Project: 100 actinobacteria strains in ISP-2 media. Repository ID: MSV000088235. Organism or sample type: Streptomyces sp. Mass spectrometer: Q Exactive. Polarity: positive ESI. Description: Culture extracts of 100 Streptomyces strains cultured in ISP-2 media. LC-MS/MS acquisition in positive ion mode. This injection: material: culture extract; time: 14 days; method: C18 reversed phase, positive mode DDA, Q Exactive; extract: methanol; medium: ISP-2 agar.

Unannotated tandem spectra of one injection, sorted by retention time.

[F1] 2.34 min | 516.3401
311.1971 / 100%; 293.1865 / 25%; 185.1288 / 12%; 312.2006 / 11%; 270.1453 / 5%
516.3405 / 5%

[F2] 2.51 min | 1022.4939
1022.4925 / 100%; 512.2111 / 11%; 925.4399 / 6%; 907.4326 / 3%; 879.4313 / 3%
794.3444 / 3%; 440.2269 / 2%; 283.1412 / 2%; 495.1855 / 2%; 415.1945 / 1%
663.2765 / 1%; 397.1842 / 1%; 926.4429 / 1%; 513.2150 / 1%; 697.3306 / 1%
378.2152 / 1%; 592.2370 / 1%; 782.4182 / 1%; 396.2250 / 1%; 1004.4803 / 1%
1005.4717 / 1%; 511.2526 / 1%

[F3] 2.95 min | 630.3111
510.2908 / 100%; 630.3126 / 54%; 492.2807 / 13%; 511.2941 / 12%; 396.2591 / 8%
516.2802 / 4%

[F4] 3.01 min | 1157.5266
647.2800 / 100%; 511.2523 / 32%; 398.1680 / 27%; 284.1400 / 24%; 630.2529 / 18%
396.2251 / 14%; 341.1614 / 13%; 428.1935 / 12%; 283.1410 / 12%; 256.1448 / 11%
648.2830 / 11%; 483.2573 / 9%; 629.2690 / 8%; 284.1244 / 8%; 760.3660 / 7%
494.2253 / 7%; 550.2263 / 7%; 466.2297 / 6%; 515.2282 / 6%; 381.1421 / 5%
497.2150 / 5%; 612.2443 / 4%

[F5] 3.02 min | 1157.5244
647.2799 / 100%; 511.2521 / 31%; 398.1678 / 27%; 284.1401 / 22%; 630.2530 / 16%
341.1616 / 15%; 396.2252 / 13%; 256.1449 / 13%; 648.2831 / 13%; 428.1935 / 10%
283.1409 / 9%; 629.2695 / 9%; 760.3647 / 8%; 284.1247 / 8%; 550.2274 / 7%
483.2569 / 7%; 494.2249 / 6%; 381.1411 / 6%; 466.2313 / 5%; 125.0713 / 5%
612.2418 / 5%; 515.2249 / 5%

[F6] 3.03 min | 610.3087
285.1451 / 100%; 201.1237 / 29%; 186.1128 / 15%; 285.1798 / 9%; 308.1611 / 8%
286.1485 / 7%; 270.1453 / 5%

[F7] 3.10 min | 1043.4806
533.2365 / 100%; 284.1400 / 47%; 511.2521 / 47%; 398.1678 / 43%; 256.1449 / 19%
396.2249 / 19%; 428.1937 / 16%; 341.1617 / 15%; 283.1407 / 15%; 515.2260 / 12%
483.2569 / 12%; 534.2399 / 11%; 646.3210 / 11%; 284.1247 / 11%; 494.2253 / 10%
381.1411 / 9%; 466.2303 / 8%; 436.1837 / 7%; 125.0712 / 6%; 512.2554 / 6%
368.2301 / 6%; 228.1347 / 6%

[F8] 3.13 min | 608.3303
283.1656 / 100%; 183.1495 / 14%; 265.1551 / 11%; 284.1691 / 8%; 185.1287 / 6%
211.1080 / 5%; 308.1609 / 4%; 270.1453 / 4%

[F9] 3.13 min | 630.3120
510.2908 / 100%; 630.3123 / 50%; 511.2939 / 13%; 492.2804 / 11%

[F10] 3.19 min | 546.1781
546.1781 / 100%; 357.1353 / 66%; 505.1518 / 26%; 385.1306 / 9%; 477.1571 / 7%
367.1198 / 6%; 358.1383 / 6%; 487.1416 / 5%; 361.0728 / 4%; 506.1537 / 3%
168.1022 / 3%

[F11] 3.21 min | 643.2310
625.2206 / 100%; 626.2234 / 23%; 643.2312 / 22%; 522.2906 / 12%; 265.1551 / 8%
524.3077 / 6%; 436.1775 / 6%; 545.1948 / 5%; 523.2930 / 5%

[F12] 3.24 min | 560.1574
440.1361 / 100%; 560.1577 / 93%; 399.1096 / 52%; 371.1146 / 36%; 443.0783 / 22%
361.0727 / 19%; 382.1066 / 15%; 441.1394 / 10%; 461.0879 / 9%; 343.0619 / 8%
129.1026 / 7%; 381.0983 / 7%; 342.0540 / 7%; 389.1251 / 5%; 354.1120 / 5%
542.1453 / 5%; 400.1127 / 4%; 444.0812 / 4%; 271.0378 / 4%; 372.1187 / 4%
120.0810 / 4%

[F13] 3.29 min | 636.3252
311.1607 / 100%; 186.1128 / 43%; 168.1023 / 25%; 293.1501 / 19%; 312.1641 / 9%
185.1288 / 7%; 212.1285 / 6%; 270.1453 / 5%; 308.1611 / 5%; 251.1395 / 5%

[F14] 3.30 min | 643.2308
625.2210 / 100%; 522.3273 / 44%; 524.3061 / 30%; 626.2238 / 22%; 523.3304 / 21%
643.2318 / 19%; 265.1553 / 8%; 436.1772 / 5%; 545.1944 / 4%; 504.3169 / 4%

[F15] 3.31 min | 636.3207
311.1609 / 100%; 186.1129 / 45%; 168.1023 / 26%; 293.1503 / 21%; 254.1505 / 17%
374.1721 / 10%; 312.1643 / 9%; 185.1289 / 9%; 212.1287 / 6%; 292.1661 / 5%
251.1396 / 5%; 270.1454 / 5%; 308.1610 / 5%; 310.1769 / 4%; 201.1238 / 4%

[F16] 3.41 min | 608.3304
283.1659 / 100%; 183.1496 / 15%; 265.1552 / 10%; 284.1694 / 8%; 185.1288 / 6%
211.1081 / 5%

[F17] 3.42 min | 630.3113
630.3126 / 100%; 510.2909 / 32%; 511.2937 / 5%; 223.1423 / 4%; 323.1586 / 3%
612.3023 / 2%; 129.1025 / 2%; 116.0708 / 1%; 492.2789 / 1%

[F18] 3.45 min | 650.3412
325.1765 / 100%; 186.1129 / 36%; 168.1023 / 20%; 307.1659 / 15%; 185.1289 / 14%
326.1803 / 10%; 226.1443 / 7%; 270.1454 / 6%; 211.1081 / 5%; 279.1709 / 4%
308.1598 / 4%

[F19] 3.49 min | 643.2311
625.2209 / 100%; 643.2314 / 26%; 626.2237 / 20%; 522.2913 / 12%; 265.1553 / 7%
436.1776 / 5%; 523.2946 / 5%; 545.1935 / 4%

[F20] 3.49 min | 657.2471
657.2473 / 100%; 538.3221 / 29%; 468.2041 / 22%; 639.2366 / 7%; 520.3115 / 3%
469.2067 / 3%; 451.2014 / 2%; 496.1992 / 2%; 545.1937 / 2%; 640.2395 / 2%
324.1142 / 2%; 369.1115 / 1%

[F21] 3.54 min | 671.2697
671.2665 / 100%; 482.2197 / 21%; 482.1832 / 7%; 545.1946 / 4%; 483.2226 / 3%
653.2564 / 3%; 510.2149 / 2%; 465.1804 / 2%; 510.1776 / 2%; 528.1687 / 2%
365.0805 / 2%; 338.1301 / 2%; 465.2167 / 1%; 550.3226 / 1%; 383.1268 / 1%
483.1859 / 1%; 365.1149 / 1%; 630.2360 / 1%; 552.2993 / 1%

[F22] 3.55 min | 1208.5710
1208.5703 / 100%; 512.2109 / 18%; 397.1848 / 4%; 302.1497 / 3%; 1022.4849 / 3%
555.2164 / 2%; 794.3449 / 2%; 655.7675 / 2%; 549.5464 / 2%; 866.3920 / 2%
354.2495 / 2%; 1115.3743 / 2%; 823.9269 / 2%; 299.7486 / 2%; 442.9874 / 2%
919.0334 / 2%; 159.8721 / 2%; 185.9606 / 2%; 148.0988 / 2%

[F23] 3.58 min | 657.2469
657.2470 / 100%; 468.2039 / 20%; 639.2363 / 7%; 536.3425 / 6%; 537.3458 / 3%
469.2069 / 3%; 451.2010 / 2%; 538.3212 / 2%; 640.2389 / 2%; 324.1139 / 2%
496.1992 / 1%; 545.1931 / 1%; 369.1113 / 1%; 351.1005 / 1%; 478.1877 / 1%

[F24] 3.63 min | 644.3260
644.3282 / 100%; 524.3062 / 33%; 627.1972 / 8%; 626.2243 / 8%; 625.2209 / 7%
525.3101 / 4%; 237.1579 / 4%; 337.1743 / 3%; 344.0702 / 3%; 523.3301 / 2%
525.1893 / 2%; 626.3143 / 2%; 561.1908 / 1%; 547.1730 / 1%

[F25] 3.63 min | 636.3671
311.1971 / 100%; 311.1607 / 50%; 293.1863 / 30%; 186.1128 / 29%; 185.1288 / 25%
168.1022 / 21%; 203.1394 / 16%; 326.2164 / 12%; 312.2006 / 10%; 325.2125 / 9%
293.1507 / 8%; 310.1768 / 8%; 429.3079 / 7%; 308.2065 / 5%; 308.1611 / 5%
307.2022 / 5%; 270.1456 / 5%; 312.1641 / 5%; 212.1648 / 5%; 272.1611 / 4%

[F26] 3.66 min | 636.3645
311.1970 / 100%; 293.1865 / 25%; 203.1395 / 22%; 185.1287 / 22%; 311.1608 / 18%
186.1129 / 14%; 168.1023 / 13%; 310.1769 / 10%; 429.3076 / 10%; 312.2006 / 9%
325.2130 / 8%; 326.2160 / 8%; 201.1236 / 7%; 272.1609 / 5%; 392.1830 / 5%
211.1810 / 5%; 245.1867 / 5%; 308.1600 / 5%; 254.1502 / 5%; 270.1454 / 4%
327.1933 / 4%

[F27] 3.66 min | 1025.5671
827.4310 / 100%; 583.3249 / 62%; 342.1818 / 20%; 455.2665 / 19%; 828.4346 / 19%
682.3942 / 19%; 781.4628 / 18%; 472.2929 / 11%; 1025.5598 / 11%; 245.1139 / 10%
355.1622 / 9%; 486.2704 / 7%; 356.1458 / 6%; 584.3272 / 6%; 453.2147 / 6%
555.3307 / 6%; 566.2991 / 6%; 753.4680 / 6%; 554.3354 / 6%; 120.0810 / 6%
683.3961 / 5%; 427.2701 / 5%

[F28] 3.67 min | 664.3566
339.1921 / 100%; 168.1023 / 17%; 186.1128 / 16%; 321.1816 / 16%; 340.1954 / 11%
240.1598 / 10%; 185.1288 / 8%; 270.1455 / 7%; 308.1610 / 6%; 293.1861 / 6%
139.0756 / 5%; 222.1492 / 5%; 253.1189 / 5%; 137.0599 / 4%; 211.1080 / 4%

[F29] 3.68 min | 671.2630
671.2629 / 100%; 482.2194 / 24%; 552.3376 / 6%; 483.2224 / 3%; 510.2137 / 2%
338.1295 / 1%; 653.2532 / 1%; 545.1942 / 1%; 465.2166 / 1%

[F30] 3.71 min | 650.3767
326.2162 / 100%; 325.2127 / 87%; 307.2021 / 49%; 308.2055 / 48%; 185.1288 / 34%
327.2178 / 24%; 609.1869 / 16%; 168.1022 / 13%; 186.1323 / 12%; 249.1215 / 12%
309.2074 / 10%; 123.0806 / 8%; 270.1454 / 7%; 226.1809 / 6%; 308.1607 / 6%
169.1054 / 5%; 309.1644 / 5%; 208.1698 / 5%; 133.0864 / 4%; 209.1735 / 4%

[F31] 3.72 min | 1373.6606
229.1552 / 100%; 212.1033 / 43%; 440.2514 / 39%; 534.2202 / 29%; 934.4164 / 13%
167.0816 / 12%; 516.2083 / 10%; 821.3323 / 9%; 553.3362 / 9%; 916.4053 / 9%
605.2584 / 6%; 803.3209 / 6%; 470.2042 / 6%; 343.1979 / 6%; 647.3032 / 5%
730.3443 / 5%; 419.1929 / 5%; 314.1511 / 5%; 195.0768 / 5%; 498.1981 / 4%
120.0810 / 4%

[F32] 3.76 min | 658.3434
658.3437 / 100%; 538.3221 / 31%; 539.3252 / 4%; 251.1734 / 4%; 351.1901 / 3%
468.2043 / 2%; 539.2058 / 2%; 640.3314 / 1%; 344.0695 / 1%; 469.2067 / 1%

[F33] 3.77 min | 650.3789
325.2127 / 100%; 307.2021 / 46%; 325.1767 / 37%; 185.1288 / 27%; 168.1022 / 18%
186.1128 / 17%; 326.2163 / 10%; 226.1808 / 6%; 307.1664 / 6%; 270.1450 / 6%
308.2057 / 5%; 308.1600 / 5%; 133.0862 / 5%; 225.1967 / 4%; 208.1699 / 4%

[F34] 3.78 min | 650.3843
325.2127 / 100%; 325.1765 / 97%; 307.2021 / 49%; 186.1128 / 48%; 185.1288 / 37%
168.1022 / 31%; 307.1658 / 16%; 226.1442 / 11%; 326.2160 / 10%; 326.1812 / 9%
211.1081 / 8%; 308.1596 / 7%; 270.1455 / 7%; 133.0862 / 7%; 208.1337 / 6%
226.1806 / 6%; 100.0394 / 5%; 308.2057 / 5%; 208.1702 / 4%

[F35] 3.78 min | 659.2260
659.2257 / 100%; 538.3219 / 30%; 539.2045 / 25%; 344.0697 / 20%; 539.3248 / 13%
460.1047 / 10%; 470.1829 / 8%; 641.2147 / 8%; 512.1358 / 8%; 343.0618 / 6%
361.0724 / 6%; 611.2056 / 6%; 529.1628 / 5%; 251.1734 / 5%; 498.1784 / 5%
443.0777 / 5%; 345.0749 / 4%; 480.1678 / 3%; 540.2070 / 3%; 355.0961 / 3%
499.1635 / 3%; 351.1897 / 3%

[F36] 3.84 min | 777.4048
386.1929 / 100%; 239.1394 / 44%; 243.1344 / 33%; 257.1501 / 13%; 387.1960 / 12%
549.2560 / 9%; 116.0708 / 5%; 406.1978 / 4%; 293.1135 / 4%

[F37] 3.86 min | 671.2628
671.2629 / 100%; 482.2195 / 23%; 483.2224 / 3%; 510.2144 / 2%; 653.2525 / 2%
365.1163 / 1%; 338.1293 / 1%; 465.2173 / 1%; 545.1948 / 1%; 336.1139 / 1%

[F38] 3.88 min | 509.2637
202.1077 / 100%; 186.1128 / 76%; 308.1609 / 41%; 306.1452 / 25%; 100.0395 / 13%
412.1851 / 11%; 201.1236 / 10%; 390.1663 / 10%; 309.1644 / 7%; 184.0971 / 6%
388.1508 / 6%; 102.0916 / 5%; 166.0864 / 4%

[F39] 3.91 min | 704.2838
659.2265 / 100%; 641.2158 / 45%; 660.2294 / 21%; 561.1894 / 11%; 539.2050 / 11%
642.2189 / 8%; 344.0698 / 8%; 658.3043 / 6%

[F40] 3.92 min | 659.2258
642.2186 / 100%; 643.2211 / 61%; 540.2073 / 30%; 345.0730 / 27%; 344.0692 / 25%
562.1922 / 17%; 514.1833 / 16%; 541.2103 / 14%; 563.1947 / 9%; 544.1819 / 8%
539.2047 / 8%; 343.0612 / 7%; 481.1715 / 7%; 471.1866 / 7%; 429.0941 / 7%
515.1864 / 7%; 362.0753 / 7%; 346.0759 / 6%; 527.1528 / 5%; 361.0733 / 5%
337.0851 / 5%; 644.2242 / 5%

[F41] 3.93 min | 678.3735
353.2079 / 100%; 168.1022 / 27%; 186.1128 / 21%; 335.1971 / 18%; 354.2112 / 11%
185.1288 / 11%; 307.2022 / 10%; 254.1755 / 10%; 236.1649 / 6%; 308.1613 / 5%
270.1454 / 5%

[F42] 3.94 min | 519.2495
275.0701 / 100%; 257.0595 / 51%; 342.1489 / 39%; 360.1597 / 29%; 160.0431 / 28%
227.1397 / 26%; 245.1865 / 23%; 201.1237 / 20%; 104.0530 / 17%; 319.0965 / 12%
388.1541 / 11%; 324.1382 / 10%; 105.0336 / 8%; 116.0708 / 7%; 292.1657 / 7%
291.0837 / 6%; 213.1236 / 6%; 228.1427 / 6%; 276.0734 / 6%; 370.1971 / 6%
343.1518 / 5%; 185.1290 / 5%

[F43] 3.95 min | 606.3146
374.1719 / 100%; 297.1451 / 42%; 279.1345 / 34%; 315.1556 / 23%; 233.1501 / 22%
292.1660 / 18%; 375.1751 / 12%; 606.3148 / 9%; 168.1022 / 7%; 180.1024 / 7%
299.1607 / 5%; 197.1288 / 5%; 185.1290 / 4%; 275.1396 / 4%; 281.1501 / 4%

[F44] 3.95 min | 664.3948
339.2286 / 100%; 321.2179 / 50%; 185.1288 / 21%; 168.1023 / 10%; 340.2319 / 9%
322.2214 / 6%; 270.1454 / 6%; 240.1962 / 5%; 308.1612 / 5%; 379.1691 / 5%
222.1856 / 4%; 137.0964 / 4%

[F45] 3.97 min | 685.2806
685.2809 / 100%; 496.2347 / 20%; 496.2001 / 4%; 566.3536 / 3%; 497.2393 / 3%
524.1943 / 3%; 545.1940 / 2%; 461.2239 / 2%; 524.2321 / 2%; 350.1304 / 1%
667.2720 / 1%; 352.1464 / 1%; 116.0709 / 1%; 397.1434 / 1%

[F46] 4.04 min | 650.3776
325.2129 / 100%; 307.2022 / 49%; 185.1288 / 22%; 326.2162 / 11%; 168.1022 / 8%
226.1806 / 7%; 308.2057 / 5%; 326.1720 / 5%; 219.1344 / 4%; 123.0807 / 4%
208.1700 / 4%

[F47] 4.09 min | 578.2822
271.1294 / 100%; 172.0972 / 50%; 187.1081 / 17%; 308.1611 / 14%; 374.1720 / 13%
375.1750 / 10%; 184.0971 / 10%; 390.1668 / 8%; 271.1656 / 8%; 272.1331 / 6%
292.1660 / 6%; 285.1815 / 6%; 286.1854 / 5%

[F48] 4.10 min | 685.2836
685.2795 / 100%; 496.2347 / 20%; 496.1997 / 2%; 497.2378 / 2%; 350.1299 / 2%
461.2231 / 1%; 667.2687 / 1%; 545.1957 / 1%; 229.1557 / 1%; 379.1328 / 1%
524.1946 / 1%; 352.1447 / 1%; 524.2323 / 1%; 129.1025 / 1%

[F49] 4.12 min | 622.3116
297.1451 / 100%; 279.1345 / 71%; 315.1556 / 51%; 308.1609 / 14%; 390.1668 / 13%
297.1804 / 10%; 168.1023 / 10%; 197.1289 / 9%; 180.1022 / 9%; 298.1488 / 9%
112.0394 / 8%; 229.1556 / 8%; 198.1131 / 5%; 280.1379 / 5%; 316.1590 / 5%
186.1126 / 4%

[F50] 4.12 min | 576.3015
374.1720 / 100%; 285.1452 / 40%; 285.1813 / 30%; 292.1662 / 21%; 201.1238 / 14%
375.1754 / 11%; 186.1129 / 7%; 203.1395 / 7%; 203.1759 / 6%; 185.1653 / 5%
576.3035 / 5%; 558.3302 / 5%

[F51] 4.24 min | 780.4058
311.1972 / 100%; 293.1866 / 24%; 185.1289 / 11%; 312.2006 / 9%; 390.1667 / 6%
308.1612 / 4%

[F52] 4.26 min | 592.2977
285.1450 / 100%; 201.1236 / 35%; 186.1128 / 18%; 308.1610 / 10%; 286.1484 / 7%
390.1666 / 7%; 285.1787 / 5%; 102.0915 / 4%

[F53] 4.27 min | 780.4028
311.1971 / 100%; 293.1865 / 22%; 185.1288 / 11%; 312.2005 / 8%; 390.1668 / 6%
308.1610 / 4%

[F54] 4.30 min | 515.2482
515.2488 / 100%; 485.2381 / 17%; 312.1324 / 3%; 486.2420 / 2%; 226.1055 / 2%
412.1492 / 1%; 126.0892 / 1%

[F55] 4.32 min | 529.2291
529.2278 / 100%; 499.2173 / 15%; 312.1325 / 8%; 240.0847 / 8%; 409.2073 / 4%
140.0683 / 3%; 500.2198 / 2%; 282.1224 / 1%; 412.1483 / 1%; 313.1357 / 1%
511.2153 / 1%

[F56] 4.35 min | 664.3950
339.2286 / 100%; 321.2180 / 48%; 185.1289 / 22%; 340.2320 / 10%; 168.1023 / 10%
357.2035 / 7%; 240.1966 / 7%; 339.1929 / 6%; 219.1346 / 5%; 322.2218 / 5%
308.1612 / 4%; 326.1711 / 4%

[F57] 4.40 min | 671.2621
671.2635 / 100%; 482.2194 / 23%; 483.2230 / 3%; 653.2542 / 2%; 127.0758 / 2%
338.1302 / 1%; 465.2151 / 1%; 482.1864 / 1%; 462.1674 / 1%; 229.1554 / 1%
630.2393 / 1%; 444.1564 / 1%

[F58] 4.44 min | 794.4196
325.2130 / 100%; 307.2022 / 35%; 185.1289 / 14%; 326.2163 / 9%; 390.1670 / 6%
308.1611 / 5%; 168.1023 / 5%

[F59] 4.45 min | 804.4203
376.1183 / 100%; 358.1077 / 71%; 489.2027 / 68%; 461.2077 / 39%; 243.0806 / 11%
490.2054 / 9%; 261.0908 / 9%; 217.0824 / 7%; 602.2858 / 6%; 377.1212 / 6%
227.1758 / 6%; 471.1917 / 6%; 330.1125 / 5%; 203.1394 / 5%

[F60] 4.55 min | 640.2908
640.2900 / 100%; 251.1371 / 25%; 351.1537 / 15%; 610.2864 / 9%; 610.3240 / 5%
520.2745 / 3%; 611.2834 / 2%; 496.2538 / 2%; 352.1577 / 2%; 333.1440 / 1%
514.2639 / 1%; 622.2860 / 1%; 252.1402 / 1%; 622.3243 / 1%; 508.2534 / 1%
